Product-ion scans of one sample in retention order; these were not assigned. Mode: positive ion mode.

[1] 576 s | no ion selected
strong (>30%): 781.70 864.00

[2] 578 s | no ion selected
strong (>30%): 721.10

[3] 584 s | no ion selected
strong (>30%): 409.70 410.30 715.70

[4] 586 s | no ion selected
strong (>30%): 518.60

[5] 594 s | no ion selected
strong (>30%): 505.40 505.60 505.80

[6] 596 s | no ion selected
strong (>30%): 680.30 728.70 774.20

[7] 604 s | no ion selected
strong (>30%): 454.00 492.80

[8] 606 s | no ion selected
strong (>30%): 833.10

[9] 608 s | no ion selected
strong (>30%): 759.80

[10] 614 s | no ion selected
strong (>30%): 428.60 755.90 1002.50

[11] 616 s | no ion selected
strong (>30%): 517.90 523.00 788.60 1029.80 1157.10

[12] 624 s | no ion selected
strong (>30%): 1001.10

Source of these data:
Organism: Mus musculus
Instrument: ABI Sciex 4000 QTrap
Study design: Lipidomics of fibroblasts defective in peroxisome division factors (DLP1, NME3, Pex11β) compared with controls. Mouse embryonic fibroblasts from Drp1- and Pex11β-knockout mice are compared with wild type. Phospholipid composition was measured by targeted LC-MS/MS.
Method: reversed phase, PE detection
Material: cultured mouse embryonic fibroblasts
Sample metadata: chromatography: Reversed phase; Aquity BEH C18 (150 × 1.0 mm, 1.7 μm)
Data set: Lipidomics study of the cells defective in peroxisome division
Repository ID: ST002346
